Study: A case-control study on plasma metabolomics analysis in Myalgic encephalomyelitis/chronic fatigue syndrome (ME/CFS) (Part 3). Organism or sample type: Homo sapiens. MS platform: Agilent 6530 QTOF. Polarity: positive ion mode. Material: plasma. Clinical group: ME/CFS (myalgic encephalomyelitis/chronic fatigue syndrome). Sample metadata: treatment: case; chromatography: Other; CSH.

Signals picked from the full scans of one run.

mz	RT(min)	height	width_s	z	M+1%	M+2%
559.395	2.96	3.4e3	2	-	-	-
552.931	2.96	2.3e3	7	-	-	-
275.274	2.97	4.1e3	5	-	-	-
272.264	2.97	2.6e3	4	-	-	-
168.120	2.99	2.3e3	7	-	-	-
218.122	3.00	2.6e3	7	-	-	-
487.446	3.00	1.0e4	3	1	46	-
244.190	3.00	9.5e3	3	-	-	-
445.391	3.00	4.6e3	3	-	-	-
283.261	3.00	4.3e3	18	-	-	-
276.195	3.00	3.2e3	11	-	-	-
310.308	3.00	2.7e3	3	-	-	-
198.181	3.00	2.3e3	4	-	-	-
205.189	3.01	3.7e3	15	-	-	-
140.903	3.01	2.3e3	8	-	-	-
573.926	3.02	3.0e3	4	-	-	-
719.558	3.03	7.3e3	2	1	51	-
520.885	3.03	6.8e3	3	-	-	-
352.248	3.03	5.6e3	4	-	-	-
390.345	3.03	5.3e3	3	-	-	-
270.021	3.03	4.4e3	2	-	-	-
592.948	3.03	4.3e3	19	1	49	-
695.597	3.03	4.3e3	2	-	-	-
540.324	3.03	4.0e3	5	-	-	-
444.381	3.03	3.5e3	2	-	-	-
508.862	3.03	2.6e3	3	-	-	-
748.037	3.03	2.5e3	23	-	-	-
775.161	3.04	7.5e3	2	1	64	-
544.923	3.04	4.9e3	5	-	-	-
560.949	3.04	4.4e3	36	-	-	-
272.259	3.04	4.0e3	6	-	-	-
206.090	3.04	3.8e3	9	-	-	-
214.090	3.04	3.3e3	18	-	-	-
162.117	3.04	3.2e3	8	-	-	-
530.905	3.04	2.7e3	5	-	-	-
733.515	3.04	2.7e3	3	2	127	-
254.246	3.04	2.4e3	2	-	-	-
518.889	3.05	4.0e3	7	1	40	-
712.011	3.05	3.5e3	2	-	-	-
545.931	3.05	3.1e3	12	-	-	-
702.582	3.05	2.9e3	4	-	-	-
587.944	3.05	2.8e3	16	-	-	-
246.240	3.05	2.8e3	15	-	-	-
404.372	3.05	8.0e3	6	1	36	-
381.292	3.05	4.3e3	6	-	-	-
689.992	3.05	3.8e3	2	-	-	-
413.268	3.05	3.7e3	4	-	-	-
153.135	3.05	3.3e3	5	-	-	-
418.385	3.06	8.4e3	5	-	-	-
144.173	3.06	6.5e3	23	-	-	-
667.979	3.06	4.8e3	2	-	-	-
645.461	3.07	9.2e3	2	2	51	-
253.240	3.07	8.6e3	4	-	-	-
258.104	3.07	3.7e3	4	-	-	-
256.820	3.07	2.3e3	9	-	-	-
623.452	3.08	7.6e3	2	2	76	-
678.473	3.08	3.8e3	3	1	43	-
474.414	3.08	3.4e3	2	-	-	-
510.431	3.08	2.7e3	3	-	-	-
214.193	3.09	6.2e3	11	-	-	-
453.229	3.09	5.6e3	4	1	37	-
350.301	3.09	5.0e3	4	-	-	-
338.093	3.09	4.4e3	4	-	-	-
250.990	3.09	3.6e3	4	-	-	-
323.198	3.09	3.6e3	11	-	-	-
283.264	3.09	3.5e3	4	-	-	-
219.206	3.09	2.8e3	3	-	-	-
579.424	3.10	8.3e3	2	2	82	-
359.314	3.10	7.9e3	4	-	-	-
166.100	3.10	4.2e3	11	-	-	-
376.341	3.10	5.6e3	10	-	-	-
695.144	3.10	3.9e3	16	1	29	-
557.412	3.11	9.9e3	2	2	54	-
267.255	3.11	4.4e3	7	-	-	-
535.398	3.12	9.1e3	3	-	-	-
535.911	3.12	9.0e3	25	1	34	-
560.398	3.12	5.4e3	3	1	44	-
1052.764	3.12	4.1e3	2	1	58	-
242.125	3.12	2.9e3	3	-	-	-
513.386	3.13	5.7e3	2	2	62	-
1008.738	3.13	5.5e3	2	1	47	-
387.281	3.13	3.4e3	2	-	-	-
491.372	3.14	6.2e3	2	-	-	-
699.448	3.14	2.8e3	5	-	-	-
508.864	3.14	2.8e3	18	-	-	-
411.340	3.14	2.7e3	9	-	-	-
436.336	3.14	2.6e3	3	-	-	-
230.245	3.14	2.6e3	6	-	-	-
300.146	3.15	9.3e3	104	-	-	-
195.122	3.15	8.0e3	51	-	-	-
350.257	3.15	7.6e3	3	-	-	-
275.276	3.15	6.1e3	25	-	-	-
270.021	3.15	5.6e3	4	-	-	-
964.716	3.15	5.3e3	2	1	56	-
430.367	3.15	4.4e3	5	1	37	-
258.099	3.15	4.3e3	10	-	-	-
539.211	3.15	3.0e3	2	-	-	-
519.383	3.15	3.0e3	3	-	-	-
150.025	3.15	2.6e3	9	-	-	-
402.351	3.15	2.5e3	6	-	-	-
371.315	3.15	9.7e3	4	-	-	-
920.685	3.15	7.1e3	2	1	41	-
614.905	3.15	6.3e3	3	-	-	-
631.929	3.15	5.7e3	2	1	36	-
178.122	3.15	5.2e3	16	-	-	-
237.171	3.15	4.7e3	2	-	-	-
242.119	3.15	4.1e3	4	-	-	-
265.249	3.15	4.1e3	3	-	-	-
595.172	3.15	3.5e3	2	-	-	-
489.282	3.15	2.7e3	3	-	-	-
469.364	3.15	2.7e3	2	-	-	-
351.254	3.15	2.6e3	3	-	-	-
150.028	3.15	2.5e3	3	-	-	-
542.918	3.15	2.5e3	4	-	-	-
479.250	3.16	9.2e3	4	-	-	-
819.594	3.16	9.2e3	3	1	52	-
206.090	3.16	5.2e3	2	-	-	-
308.209	3.16	4.4e3	3	-	-	-
597.163	3.16	4.2e3	2	-	-	-
272.263	3.16	3.8e3	9	-	-	-
140.070	3.16	3.7e3	8	-	-	-
875.173	3.16	3.0e3	3	-	-	-
842.632	3.16	2.7e3	2	-	-	-
537.208	3.16	2.3e3	3	-	-	-
877.666	3.17	3.1e3	3	-	-	-
217.107	3.17	2.7e3	2	-	-	-
196.134	3.17	2.5e3	3	-	-	-
832.634	3.18	6.3e3	2	1	47	-
788.603	3.20	6.2e3	3	1	42	-
276.197	3.20	2.9e3	5	-	-	-
744.582	3.21	5.3e3	2	1	70	-
197.175	3.21	4.6e3	3	-	-	-
302.145	3.21	4.5e3	17	-	-	-
400.319	3.21	3.0e3	3	-	-	-
390.285	3.21	2.4e3	6	-	-	-
559.948	3.22	6.5e3	76	-	-	-
700.556	3.22	5.7e3	2	-	-	-
566.944	3.23	6.6e3	44	-	-	-
242.121	3.23	4.3e3	14	-	-	-
283.262	3.23	3.5e3	23	-	-	-
725.524	3.23	3.4e3	3	-	-	-
494.414	3.23	3.3e3	9	-	-	-
614.902	3.23	3.2e3	2	-	-	-
380.279	3.24	9.3e3	13	-	-	-
331.283	3.24	5.4e3	2	-	-	-
656.527	3.24	5.0e3	2	-	-	-
250.988	3.24	4.1e3	13	-	-	-
518.887	3.24	3.1e3	14	-	-	-
548.421	3.24	2.9e3	4	-	-	-
237.170	3.24	2.8e3	5	-	-	-
502.823	3.24	2.7e3	2	-	-	-
521.891	3.24	2.6e3	30	-	-	-
146.067	3.24	2.5e3	6	-	-	-
704.006	3.24	2.5e3	3	-	-	-
371.314	3.24	8.2e3	2	-	-	-
465.380	3.24	3.3e3	9	-	-	-
351.298	3.24	3.0e3	3	-	-	-
449.328	3.24	2.6e3	4	-	-	-
607.973	3.24	2.4e3	5	-	-	-
533.905	3.25	5.8e3	21	-	-	-
533.348	3.25	5.7e3	2	-	-	-
612.502	3.25	4.0e3	3	-	-	-
562.401	3.25	3.6e3	3	-	-	-
136.066	3.25	3.1e3	14	-	-	-
362.329	3.25	2.3e3	3	-	-	-
323.199	3.26	3.7e3	4	-	-	-
195.124	3.27	6.3e3	4	-	-	-
255.234	3.27	5.6e3	10	-	-	-
138.126	3.27	4.5e3	41	-	-	-
637.966	3.27	2.4e3	5	-	-	-
301.286	3.27	2.3e3	6	-	-	-
436.331	3.28	5.7e3	6	-	-	-
197.174	3.28	4.0e3	13	-	-	-
242.225	3.28	3.2e3	26	-	-	-
267.254	3.29	4.3e3	10	-	-	-
460.431	3.29	3.9e3	8	-	-	-
568.472	3.29	3.9e3	2	-	-	-
446.405	3.29	3.9e3	4	-	-	-
377.343	3.29	3.8e3	8	-	-	-
240.226	3.29	5.6e3	7	-	-	-
166.099	3.29	3.9e3	11	-	-	-
593.949	3.29	3.6e3	9	-	-	-
446.415	3.29	3.5e3	9	-	-	-
276.200	3.29	2.7e3	10	-	-	-
254.236	3.29	2.4e3	3	-	-	-
230.139	3.30	6.0e3	46	-	-	-
545.928	3.30	3.7e3	22	-	-	-
616.466	3.30	3.3e3	4	-	-	-
681.994	3.30	2.8e3	8	-	-	-
562.950	3.31	9.4e3	96	-	-	-
165.113	3.31	5.0e3	30	-	-	-
336.325	3.31	3.1e3	6	-	-	-
524.875	3.31	2.4e3	3	-	-	-
302.148	3.32	2.9e3	12	-	-	-
331.283	3.33	3.2e3	7	-	-	-
571.437	3.33	3.0e3	7	-	-	-
127.085	3.33	2.4e3	4	-	-	-
549.415	3.34	3.6e3	4	-	-	-
791.556	3.34	3.3e3	3	2	66	-
144.982	3.34	2.8e3	19	-	-	-
